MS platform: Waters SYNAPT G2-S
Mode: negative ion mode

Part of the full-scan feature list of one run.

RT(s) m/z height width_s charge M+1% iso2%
342 513.067 1.2e3 33 1 31 -
342 280.118 1.1e3 8 - - -
342 318.061 1.0e3 8 - - -
342 335.009 9.2e2 5 - - -
342 285.039 7.5e2 7 - - -
342 237.053 7.3e2 5 - - -
342 266.100 7.2e2 8 - - -
342 379.011 3.1e2 26 - - -
343 463.121 5.1e3 3 1 25 -
343 285.133 4.3e3 3 - - -
343 486.177 1.3e3 10 1 38 -
343 456.985 1.0e3 11 - - -
343 230.139 6.3e2 3 - - -
343 371.079 6.2e2 5 - - -
343 343.211 6.1e2 13 - - -
343 436.162 3.8e2 6 - - -
343 573.125 3.3e2 10 - - -
344 287.185 1.9e3 4 - - -
344 241.144 1.8e3 6 - - -
344 389.208 9.0e2 4 - - -
344 288.126 8.2e2 4 - - -
344 297.170 7.2e2 17 - - -
344 251.128 6.0e2 5 - - -
344 297.076 5.7e2 4 - - -
344 529.059 4.7e2 14 - - -
344 451.157 3.2e2 26 - - -
346 371.133 3.5e3 4 - - -
346 385.148 2.3e3 5 - - -
346 473.106 1.5e3 4 - - -
346 349.200 1.4e3 4 - - -
346 401.179 1.3e3 5 - - -
346 269.139 1.3e3 5 - - -
346 507.112 8.7e2 3 - - -
346 495.219 8.5e2 10 1 31 -
346 197.118 7.5e2 6 - - -
346 371.169 4.4e2 17 - - -
346 393.156 4.2e2 8 - - -
346 335.003 4.0e2 5 - - -
346 185.118 3.8e2 8 - - -
346 247.099 3.1e2 19 - - -
347 421.205 4.9e3 4 - - -
347 443.189 3.5e3 4 - - -
347 222.077 1.5e3 4 - - -
347 137.024 1.3e3 15 - - -
347 409.176 1.3e3 3 - - -
347 340.035 1.0e3 11 - - -
347 315.180 4.9e2 22 - - -
348 363.164 5.1e3 4 - - -
348 429.210 3.6e3 4 1 27 -
348 459.221 2.2e3 6 1 22 -
348 359.169 2.1e3 3 - - -
348 439.161 1.5e3 6 1 30 -
348 373.148 1.1e3 5 - - -
348 243.124 7.8e2 5 - - -
348 292.120 7.6e2 9 - - -
348 541.025 5.2e2 28 - - -
348 364.173 4.8e2 7 - - -
348 435.128 4.8e2 6 - - -
348 379.175 3.7e2 10 - - -
348 420.990 3.5e2 5 - - -
349 525.152 1.6e3 5 - - -
349 301.146 8.2e2 5 - - -
349 353.031 7.8e2 18 - - -
349 345.154 7.5e2 7 - - -
349 332.151 7.1e2 12 - - -
349 283.154 5.4e2 21 - - -
349 412.202 5.4e2 7 - - -
349 527.043 4.9e2 15 - - -
349 405.024 4.8e2 17 - - -
349 381.028 4.5e2 8 - - -
349 395.038 3.4e2 11 - - -
349 225.150 3.3e2 6 - - -
349 365.160 3.2e2 12 - - -
349 510.237 3.0e2 7 - - -
349 241.069 3.0e2 9 - - -
350 271.154 2.3e3 5 1 16 -
350 362.161 1.4e3 9 - - -
350 429.174 1.2e3 9 - - -
350 275.005 1.1e3 16 - - -
350 423.164 1.1e3 5 - - -
350 550.229 9.9e2 4 - - -
350 270.134 9.5e2 3 - - -
350 295.129 8.3e2 3 - - -
350 359.018 7.6e2 22 - - -
350 208.098 5.9e2 5 - - -
350 449.109 4.5e2 11 - - -
350 263.127 4.2e2 13 - - -
350 339.142 3.5e2 14 - - -
350 395.043 3.5e2 11 - - -
350 497.199 3.4e2 6 - - -
350 328.098 3.4e2 14 - - -
350 406.186 3.3e2 20 - - -
351 432.222 4.6e3 7 - - -
351 431.226 1.8e3 8 - - -
351 401.143 1.3e3 6 - - -
351 367.175 1.3e3 13 1 27 -
351 225.113 6.6e2 11 - - -
351 253.144 6.0e2 11 - - -
351 266.140 5.3e2 14 - - -
351 337.001 5.2e2 11 - - -
